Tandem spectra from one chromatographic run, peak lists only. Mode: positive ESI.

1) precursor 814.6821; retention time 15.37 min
146.981	76
184.072	999
185.074	112
186.076	69
627.534	58
647.494	87
804.542	61
810.589	103
811.592	102
812.607	148

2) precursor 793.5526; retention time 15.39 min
146.982	85
184.073	999
185.075	51
605.546	130
621.485	58
746.491	59
782.569	204
783.571	99
790.569	85
791.570	54

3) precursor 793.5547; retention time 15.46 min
184.073	999
185.077	64
605.546	116
621.481	62
622.500	69
745.480	56
782.568	155
783.571	113
790.572	75
791.576	62

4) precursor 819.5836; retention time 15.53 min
146.981	94
184.073	999
185.076	118
621.490	94
647.499	91
804.548	230
805.553	125
808.581	209
816.600	239
817.591	113

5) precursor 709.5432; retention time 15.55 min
184.073	999
185.075	94
706.537	342
707.539	251

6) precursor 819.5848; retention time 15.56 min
146.979	132
184.073	999
185.075	119
647.494	142
771.492	123
804.537	240
805.552	121
809.592	139
816.585	110
817.573	157

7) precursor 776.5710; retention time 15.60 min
120.968	58
146.981	188
184.074	999
185.074	56
728.522	66
772.529	75
773.527	84
774.543	51
774.607	50
776.577	134

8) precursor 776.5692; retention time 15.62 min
146.981	182
184.074	999
185.076	57
390.271	59
725.555	64
726.564	50
728.524	59
773.534	80
774.637	59
776.572	139

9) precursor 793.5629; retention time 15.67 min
184.073	999
185.076	52
605.548	175
606.553	80
728.518	43
782.569	88
783.579	79
790.561	73
791.574	60

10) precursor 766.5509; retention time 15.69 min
146.982	112
184.073	999
185.075	129
706.536	134
707.543	71
728.517	199
729.523	77
732.549	50
754.536	65
764.551	57

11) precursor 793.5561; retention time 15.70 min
184.073	999
185.076	112
605.549	193
606.552	65
669.439	62
728.524	55
782.569	85
783.580	53
790.569	134
791.582	64

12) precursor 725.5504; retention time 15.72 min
146.982	999
184.073	557
361.275	442
364.260	246
523.474	438
542.493	375
543.494	167
545.451	171
583.509	168
725.551	795

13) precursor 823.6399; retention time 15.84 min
146.981	209
184.073	999
185.076	115
571.474	75
695.461	59
754.537	199
756.551	66
820.610	122
821.622	83
823.643	101

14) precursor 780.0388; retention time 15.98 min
184.073	999

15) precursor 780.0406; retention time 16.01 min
184.073	999

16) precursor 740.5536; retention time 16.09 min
146.982	149
184.073	999
185.075	46
571.463	74
601.522	61
602.516	51
728.516	75
732.552	229
733.559	109
740.551	71

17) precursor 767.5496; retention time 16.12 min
146.981	154
184.073	999
579.533	56
597.484	73
627.533	50
695.458	58
721.471	62
754.532	253
755.539	136
758.567	147

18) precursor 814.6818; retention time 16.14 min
146.982	49
184.073	999
185.075	71
208.001	48
341.304	40
627.532	78
628.536	41
811.602	42
812.615	254
814.686	78

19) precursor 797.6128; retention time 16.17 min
146.982	189
184.072	999
195.001	98
605.546	206
606.548	147
758.565	100
780.546	136
781.541	115
794.600	148
797.616	160

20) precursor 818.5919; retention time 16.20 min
146.980	109
184.071	999
185.074	115
695.431	48
754.526	107
758.561	76
759.571	54
815.687	81
816.581	61
818.597	87

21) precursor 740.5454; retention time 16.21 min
124.999	98
146.981	113
184.072	999
185.072	70
361.269	81
378.273	61
601.507	68
732.548	105
738.534	56
740.550	69

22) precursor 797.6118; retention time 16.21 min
146.982	124
184.072	999
605.545	161
606.547	92
758.556	63
780.546	64
781.550	71
794.595	97
795.604	66
797.624	129

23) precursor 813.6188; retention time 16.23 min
184.073	999
185.077	81
627.534	116
628.536	49
780.557	42
809.585	50
813.617	158

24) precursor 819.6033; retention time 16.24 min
146.981	151
184.073	999
185.075	83
571.472	55
754.537	101
758.575	125
759.570	98
815.686	96
816.693	66
817.719	71

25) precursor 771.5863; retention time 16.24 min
146.982	108
184.073	999
185.074	99
597.484	52
721.477	56
758.570	194
759.570	117
760.573	50
767.577	66
768.582	54

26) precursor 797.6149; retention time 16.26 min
124.997	75
146.981	103
184.073	999
185.077	82
195.002	71
605.548	121
606.554	159
607.559	63
780.554	90
797.615	113

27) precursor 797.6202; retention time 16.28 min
124.998	50
146.980	166
184.073	999
605.551	191
606.552	78
758.566	61
780.554	121
781.549	91
794.589	82
797.618	84

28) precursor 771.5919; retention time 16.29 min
146.981	149
184.073	999
185.076	109
597.483	73
721.473	50
754.529	67
758.570	222
759.571	118
767.574	85
768.573	80

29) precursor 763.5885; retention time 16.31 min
184.075	999
185.078	119
186.079	55
759.577	310
760.582	218
761.585	78

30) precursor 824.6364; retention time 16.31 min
146.981	266
184.075	999
571.471	119
695.470	131
754.531	180
755.534	149
780.593	100
822.526	335
822.636	139
824.644	123

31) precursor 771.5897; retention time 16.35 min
146.982	84
184.074	999
185.076	129
597.490	63
721.482	47
758.572	203
759.581	87
767.582	113
768.579	101
769.575	49

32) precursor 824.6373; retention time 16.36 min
146.982	192
184.074	999
549.482	152
571.462	81
754.543	99
755.542	118
780.556	87
807.584	80
822.537	188
822.636	200

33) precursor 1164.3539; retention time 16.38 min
184.074	520
755.546	132
758.572	183
759.582	140
780.555	999
781.555	661
782.564	220
786.592	121
788.574	118
808.587	210

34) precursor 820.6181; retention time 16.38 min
125.002	54
146.982	89
184.074	999
186.080	68
549.491	103
571.467	61
597.499	49
754.540	167
759.580	51
818.610	237

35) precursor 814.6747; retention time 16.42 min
184.072	999
185.075	72
627.530	83
628.532	47
812.608	229
814.673	49

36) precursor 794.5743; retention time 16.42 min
124.996	82
146.980	291
184.071	999
185.077	78
605.545	306
606.544	252
758.560	86
780.539	196
782.553	95
792.582	120

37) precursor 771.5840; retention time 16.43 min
146.979	120
184.072	999
185.074	103
758.561	155
759.563	82
767.570	135
768.567	91

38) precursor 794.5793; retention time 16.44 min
146.981	188
184.073	999
605.542	231
606.549	167
607.555	68
759.560	68
780.546	187
781.547	72
792.584	152
794.583	119

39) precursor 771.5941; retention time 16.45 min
146.981	56
184.073	999
185.076	105
186.076	47
597.481	55
758.563	181
759.570	85
767.570	167
768.569	123
769.568	50

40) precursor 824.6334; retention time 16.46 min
146.981	261
184.072	999
695.457	85
754.537	234
755.541	102
804.534	91
806.566	98
822.524	170
822.641	178
824.634	134

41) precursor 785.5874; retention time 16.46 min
125.000	43
184.074	999
185.076	73
782.566	51
783.569	43
785.589	145

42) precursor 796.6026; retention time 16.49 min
146.983	199
184.073	999
185.076	113
605.551	183
607.559	60
654.553	60
758.572	91
780.553	151
781.557	118
793.585	88

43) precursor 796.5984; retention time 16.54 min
146.981	185
184.072	999
185.076	92
605.549	172
606.556	76
653.548	99
780.550	125
781.550	79
794.586	88
796.599	178

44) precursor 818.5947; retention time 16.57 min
146.980	80
184.072	999
185.074	106
186.077	87
758.562	67
759.571	54
814.615	70
814.680	99
815.677	56
818.599	127

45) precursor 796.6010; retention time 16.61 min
124.999	41
146.981	67
184.072	999
185.075	64
605.543	75
780.544	83
793.593	56
796.602	170

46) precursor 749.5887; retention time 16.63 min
124.999	69
184.073	999
185.079	73
387.291	53
605.545	134
606.553	104
745.595	78
746.594	77
747.580	94
749.593	138

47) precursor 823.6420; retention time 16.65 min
124.999	65
146.983	205
184.073	999
185.075	66
571.466	67
754.544	122
755.528	69
766.569	72
806.569	71
820.610	61

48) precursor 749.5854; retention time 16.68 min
125.001	43
146.981	68
184.072	999
185.074	110
605.543	98
606.554	59
745.597	69
746.581	62
747.575	64
749.581	160

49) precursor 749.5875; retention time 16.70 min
124.999	87
184.073	999
185.075	98
605.547	83
606.549	43
611.532	82
745.592	44
746.582	80
747.584	51
749.581	144

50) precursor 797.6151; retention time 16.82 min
146.982	48
184.073	999
185.076	91
793.593	44
797.612	129

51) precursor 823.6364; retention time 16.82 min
146.979	89
184.073	999
185.075	89
549.486	64
754.535	85
784.599	48
820.504	49
820.598	65
821.524	81
823.641	168

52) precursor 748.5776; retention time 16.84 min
184.071	999
185.073	130
605.548	71
606.545	45
744.583	108
745.583	124
746.557	88
748.575	371

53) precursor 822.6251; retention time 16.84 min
124.995	43
146.980	92
167.977	56
184.071	999
185.074	97
818.597	66
819.601	156
820.520	114
820.612	77
822.630	254

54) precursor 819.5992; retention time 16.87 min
146.980	119
184.072	999
185.074	75
635.511	57
754.536	44
759.576	45
815.583	53
815.691	49
817.537	47
819.603	170

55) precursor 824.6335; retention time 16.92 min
146.980	115
184.072	999
185.075	77
549.474	41
754.535	55
780.549	47
806.556	46
822.534	65
822.631	359
824.640	46

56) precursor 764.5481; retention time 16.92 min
184.072	999
185.076	82
341.303	48
577.517	57
627.532	256
760.574	62
761.575	46

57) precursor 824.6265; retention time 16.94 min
146.983	131
184.073	999
185.076	85
186.079	46
571.465	41
754.539	52
755.544	54
780.547	53
822.534	76
822.628	312

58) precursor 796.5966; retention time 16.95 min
184.074	999
185.076	55
796.597	149

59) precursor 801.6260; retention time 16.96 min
146.981	97
184.073	999
185.074	102
186.075	74
623.499	68
780.559	65
796.577	45
797.600	185
798.609	118
799.587	62

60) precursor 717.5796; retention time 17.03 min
184.072	999
185.075	42
717.579	88

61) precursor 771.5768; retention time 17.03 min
146.981	76
184.073	999
185.076	44
341.304	69
627.531	218
628.536	154
629.538	43
767.572	76
768.557	119
769.558	86

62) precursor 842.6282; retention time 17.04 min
146.980	150
184.072	999
185.072	188
655.560	128
784.587	147
785.585	152
806.568	153
838.616	104
839.628	140
840.594	135

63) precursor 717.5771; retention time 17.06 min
184.072	999
185.077	85
717.573	107

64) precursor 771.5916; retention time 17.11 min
125.000	59
146.980	79
184.072	999
185.076	94
627.529	156
628.538	108
768.563	149
769.569	94

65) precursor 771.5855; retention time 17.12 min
146.980	58
184.072	999
185.074	71
341.302	48
627.532	145
628.532	111
629.544	43
768.579	181
769.575	153
771.580	60

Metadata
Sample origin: Homo sapiens
Acquired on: maXis
Preparation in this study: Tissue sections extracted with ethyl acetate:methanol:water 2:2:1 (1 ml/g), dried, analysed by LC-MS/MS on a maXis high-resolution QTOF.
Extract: ethyl acetate:methanol:water 2:2:1
Material: lung tissue
Clinical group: cystic fibrosis
Study: Cystic Fibrosis Human lung tissue
MassIVE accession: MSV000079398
